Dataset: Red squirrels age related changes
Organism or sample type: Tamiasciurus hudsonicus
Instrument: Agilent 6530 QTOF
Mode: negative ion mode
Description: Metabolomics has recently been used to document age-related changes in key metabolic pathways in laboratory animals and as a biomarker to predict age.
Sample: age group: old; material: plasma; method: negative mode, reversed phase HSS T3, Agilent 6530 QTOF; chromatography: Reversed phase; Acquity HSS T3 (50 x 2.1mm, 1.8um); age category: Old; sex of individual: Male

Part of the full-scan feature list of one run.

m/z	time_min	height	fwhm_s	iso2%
218.874	0.58	1.4e4	3	-
220.871	0.58	1.3e4	3	-
268.801	0.59	2.8e4	3	-
270.798	0.59	1.8e4	3	-
266.804	0.59	1.7e4	3	-
150.886	0.59	1.4e4	3	-
152.883	0.59	1.3e4	3	-
61.957	0.63	2.0e4	2	-
214.990	0.64	3.1e6	3	34
315.051	0.64	4.0e4	3	-
268.758	0.64	2.7e4	3	-
218.998	0.64	2.5e4	3	-
174.046	0.64	1.8e4	3	-
270.755	0.64	1.7e4	3	-
266.761	0.64	1.7e4	3	-
195.007	0.64	1.6e4	3	-
162.983	0.64	1.4e4	4	-
326.717	0.64	1.3e4	3	-
134.990	0.65	3.8e5	3	1
150.845	0.65	2.0e4	4	-
152.842	0.65	1.9e4	4	-
210.799	0.65	1.6e4	3	-
208.802	0.65	1.2e4	3	-
156.995	0.66	6.2e4	3	-
371.079	0.68	5.9e4	2	-
192.017	0.68	4.7e4	2	-
256.016	0.68	1.9e4	2	-
274.062	0.68	1.4e4	2	-
202.973	0.71	2.9e4	2	-
116.035	0.71	1.3e4	2	-
641.011	0.73	6.8e4	3	-
855.028	0.73	2.8e4	3	-
877.011	0.73	2.2e4	3	-
662.997	0.74	2.8e4	3	-
215.033	0.78	1.6e5	6	33
147.029	0.78	2.9e4	3	-
279.038	0.78	1.6e4	5	-
133.014	0.81	8.0e4	5	-
146.983	0.83	5.6e4	7	32
269.088	0.83	7.1e4	6	3
173.009	0.83	6.3e4	6	-
125.001	0.83	4.8e4	5	-
201.038	0.84	1.0e5	5	-
254.982	0.84	7.3e4	9	7
187.042	0.84	4.9e4	4	-
208.975	0.84	1.9e4	8	9
126.999	0.84	1.7e4	5	-
89.025	0.85	9.5e5	4	1
179.056	0.85	7.3e4	4	2
186.043	0.85	1.3e4	5	-
240.049	0.86	2.9e4	4	-
128.036	0.87	3.4e5	4	-
308.099	0.87	3.2e4	4	5
185.994	0.87	2.4e4	4	-
257.077	0.87	1.3e4	3	-
164.012	0.88	1.3e4	4	-
285.062	0.89	1.4e4	5	-
229.049	0.91	2.4e4	4	35
145.014	0.93	8.6e4	6	-
101.025	0.93	1.7e4	6	-
224.970	0.93	2.4e4	5	-
243.062	0.93	1.8e4	5	-
281.045	0.93	1.3e4	5	-
188.055	0.96	1.4e4	4	-
189.040	0.97	9.7e4	4	-
115.004	0.97	6.6e4	3	-
205.036	0.97	2.7e4	4	-
279.039	0.98	2.3e4	8	-
136.991	0.98	1.2e4	4	-
201.038	0.98	7.6e4	5	-
151.025	0.98	3.9e4	5	-
89.025	0.99	6.5e5	4	1
179.056	0.99	5.2e4	4	-
125.001	0.99	2.2e4	5	-
133.050	0.99	1.9e4	6	-
88.988	1.00	6.1e5	2	-
167.020	1.01	5.1e4	5	-
147.027	1.02	1.2e4	5	-
303.036	1.03	2.3e4	4	-
191.019	1.04	1.0e6	6	2
111.009	1.04	2.6e4	6	-
405.029	1.05	7.4e4	4	4
310.969	1.05	4.3e4	5	8
288.987	1.05	2.4e4	5	7
248.979	1.05	1.9e4	7	35
427.011	1.05	1.8e4	4	6
524.978	1.05	1.5e4	4	12
117.020	1.10	1.7e5	4	-
236.968	1.10	1.6e4	4	-
257.029	1.10	1.2e4	3	-
73.031	1.10	1.2e4	4	-
135.030	1.11	2.7e4	24	-
174.978	1.11	1.2e4	4	36
128.035	1.23	9.0e4	5	-
173.008	1.27	2.6e4	11	-
115.003	1.27	1.4e4	5	-
151.025	1.29	8.6e4	6	1
180.066	1.33	9.4e4	8	1
103.040	1.33	2.9e4	6	-
383.122	1.33	1.7e4	5	-
424.136	1.34	2.8e4	4	4
117.019	1.35	1.3e5	4	-
279.039	1.35	1.1e5	7	33
205.035	1.37	1.5e4	7	-
209.013	1.38	1.9e4	5	-
243.062	1.38	1.8e4	5	-
161.045	1.39	4.7e4	5	-
289.067	1.39	1.2e4	6	-
189.040	1.41	2.8e4	6	-
133.050	1.45	1.2e4	6	-
207.086	1.50	2.4e4	4	-
191.023	1.51	1.7e4	11	-
215.034	1.53	3.1e4	12	34
160.841	1.53	1.4e4	23	-
162.838	1.53	1.3e4	23	-
117.019	1.54	1.9e4	5	-
103.040	1.55	4.0e4	4	-
229.069	1.55	1.6e4	4	-
171.027	1.55	1.4e4	18	-
205.036	1.61	2.2e4	4	-
198.074	1.61	1.3e4	7	-
130.087	1.62	9.3e4	11	-
263.044	1.62	1.6e4	13	-
129.018	1.65	1.2e4	4	-
129.060	1.72	6.1e4	10	-
203.056	1.73	1.2e4	4	-
325.032	1.78	1.5e4	38	-
145.050	1.80	1.3e4	6	-
302.066	1.81	2.0e4	7	-
142.050	1.82	2.3e4	4	-
312.095	1.82	1.4e4	8	-
304.055	1.83	1.8e4	13	-
371.121	1.83	1.7e4	4	6
410.131	1.83	1.5e4	5	-
303.050	1.87	1.3e5	11	-
267.074	1.88	7.5e5	8	2
535.156	1.88	4.4e5	4	5
557.137	1.88	5.8e4	6	6
305.048	1.88	4.4e4	10	3
825.217	1.88	3.1e4	4	12
96.960	1.88	2.2e4	49	-
593.113	1.88	1.3e4	10	37
365.040	1.88	3.4e4	11	-
335.061	1.89	2.6e4	17	-
387.022	1.89	1.2e4	36	-
232.976	1.95	1.2e4	6	8
324.072	1.95	1.2e4	4	-
142.050	2.22	1.8e4	4	-
207.075	2.24	1.6e4	9	11
167.047	2.29	4.4e4	11	-
115.040	2.30	1.1e5	15	-
131.035	2.49	2.0e4	4	-
232.059	2.51	2.5e4	9	2
351.132	2.51	1.4e4	7	-
164.072	2.57	2.8e5	8	-
188.986	2.58	8.6e5	8	5
400.962	2.59	3.6e4	6	12
117.055	2.60	1.5e4	14	-
236.096	2.84	3.4e4	6	-
461.094	2.95	5.0e4	7	5
117.056	2.99	2.6e4	14	-
172.991	3.14	3.0e5	6	5
218.103	3.39	5.9e4	5	2
461.094	3.60	4.4e4	5	5
117.056	3.62	5.6e4	14	-
253.119	3.62	1.6e4	4	-
239.059	3.66	4.3e4	7	53
203.083	3.67	7.2e5	7	20
407.173	3.67	2.8e5	6	44
429.155	3.67	6.2e4	7	43
411.164	3.67	1.6e4	6	5
145.050	3.69	4.5e4	4	1
322.006	3.70	2.5e4	5	-
261.039	3.70	1.7e4	8	-
271.070	3.72	2.1e4	11	-
181.050	3.93	6.9e4	6	2
203.002	3.98	4.7e4	5	5
247.028	3.99	1.5e4	11	-
593.113	4.09	7.4e4	10	10
285.062	4.10	9.6e5	15	2
571.132	4.10	6.6e5	5	6
307.043	4.10	3.3e4	18	-
258.992	4.11	1.4e5	19	9
247.027	4.28	3.7e4	7	7
269.067	4.35	2.0e5	13	2
337.054	4.35	1.6e4	12	5
539.141	4.35	1.3e4	5	8
129.056	4.46	4.2e5	8	1
197.042	4.47	1.5e4	10	-
153.019	4.57	1.5e4	9	-
401.109	4.83	2.5e4	4	5
242.997	4.85	4.6e4	25	-
129.056	4.87	4.3e5	9	1
330.095	4.87	1.9e4	8	4
265.075	4.89	1.7e4	6	7
340.889	4.90	2.4e4	9	-
357.109	4.92	1.0e5	7	3
195.811	4.92	1.2e4	9	-
178.051	4.93	1.0e6	9	1
379.091	4.93	5.3e4	7	4
